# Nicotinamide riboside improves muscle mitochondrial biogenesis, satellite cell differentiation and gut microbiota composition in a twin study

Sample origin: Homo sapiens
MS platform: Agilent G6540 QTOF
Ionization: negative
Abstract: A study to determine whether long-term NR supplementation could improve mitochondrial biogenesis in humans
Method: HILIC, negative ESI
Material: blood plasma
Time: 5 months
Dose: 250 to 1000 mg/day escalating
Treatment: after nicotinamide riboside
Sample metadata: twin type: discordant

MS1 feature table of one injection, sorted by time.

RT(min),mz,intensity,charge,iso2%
1.88,841.001,8.8e2,-,-
1.88,791.009,8.6e2,-,-
1.88,410.988,8.2e2,-,-
1.89,481.000,1.2e3,-,-
1.89,883.004,1.1e3,-,-
1.89,586.997,1.1e3,-,-
1.89,488.995,1.0e3,-,-
1.89,506.996,9.9e2,-,-
1.89,460.995,9.8e2,-,-
1.89,256.990,9.5e2,-,-
1.89,508.993,9.4e2,-,-
1.89,590.994,9.1e2,-,-
1.89,511.003,9.0e2,-,-
1.89,464.994,8.9e2,-,-
1.89,330.989,8.8e2,-,-
1.89,693.001,8.7e2,-,-
1.90,318.985,1.3e3,-,-
1.90,564.994,1.1e3,-,-
1.90,360.990,1.1e3,-,-
1.90,384.990,1.0e3,-,-
1.90,474.993,9.8e2,-,-
1.90,496.994,9.5e2,-,-
1.90,366.995,8.7e2,-,-
1.91,685.002,9.1e2,-,-
1.91,644.998,9.0e2,-,-
1.91,476.995,9.0e2,-,-
1.91,696.988,8.6e2,-,-
1.92,568.998,1.1e3,-,-
1.92,745.003,9.4e2,-,-
1.92,442.993,9.3e2,-,-
1.92,494.998,9.2e2,-,-
1.92,498.264,9.1e2,-,-
1.93,324.993,1.3e3,-,-
1.93,388.996,1.1e3,-,-
1.93,528.992,1.1e3,-,-
1.93,605.000,1.1e3,-,-
1.93,544.998,1.1e3,-,-
1.93,719.007,1.0e3,-,-
1.93,711.005,9.9e2,-,-
1.93,444.990,8.8e2,-,-
1.93,639.003,8.7e2,-,-
1.93,703.004,8.3e2,-,-
1.94,322.994,1.1e3,-,-
1.94,526.995,1.0e3,-,-
1.94,669.001,9.6e2,-,-
1.94,693.008,9.3e2,-,-
1.94,576.993,8.9e2,-,-
1.94,833.002,8.3e2,-,-
1.95,336.994,1.2e3,-,-
1.95,382.998,1.1e3,-,-
1.95,594.996,9.7e2,-,-
1.95,403.000,8.9e2,-,-
1.95,895.002,8.5e2,-,-
1.95,549.004,8.3e2,-,-
1.95,283.000,8.2e2,-,-
1.96,510.997,9.9e2,-,-
1.96,316.988,8.7e2,-,-
1.96,512.997,8.6e2,-,-
1.97,468.995,1.2e3,-,-
1.97,572.999,1.2e3,-,-
1.97,470.996,1.1e3,-,-
1.97,751.007,1.0e3,-,-
1.97,348.996,1.0e3,-,-
1.97,735.004,9.2e2,-,-
1.97,718.997,8.6e2,-,-
1.97,274.994,8.5e2,-,-
1.97,334.994,8.5e2,-,-
1.99,398.994,1.0e3,-,-
1.99,354.992,9.7e2,-,-
1.99,452.996,9.3e2,-,-
1.99,528.998,9.0e2,-,-
2.00,448.996,1.1e3,-,-
2.00,422.994,9.2e2,-,-
2.00,822.999,9.0e2,-,-
2.00,596.991,8.7e2,-,-
2.00,614.999,8.5e2,-,-
2.00,524.989,8.2e2,-,-
2.00,715.003,8.2e2,-,-
2.01,294.988,1.2e3,-,-
2.01,555.001,1.1e3,-,-
2.01,436.987,1.0e3,-,-
2.01,405.000,1.0e3,-,-
2.01,626.998,9.3e2,-,-
2.01,536.998,9.3e2,-,-
2.01,769.002,8.5e2,-,-
2.02,598.996,1.1e3,-,-
2.02,295.029,1.0e3,-,-
2.02,480.989,8.9e2,-,-
2.02,462.997,8.7e2,-,-
2.02,236.979,8.4e2,-,-
2.03,181.036,1.3e3,-,-
2.03,550.992,1.1e3,-,-
2.03,438.992,1.1e3,-,-
2.03,488.989,9.9e2,-,-
2.03,306.992,8.9e2,-,-
2.03,157.036,8.3e2,-,-
2.03,821.006,8.2e2,-,-
2.04,767.006,9.4e2,-,-
2.04,344.991,9.3e2,-,-
2.04,402.994,9.0e2,-,-
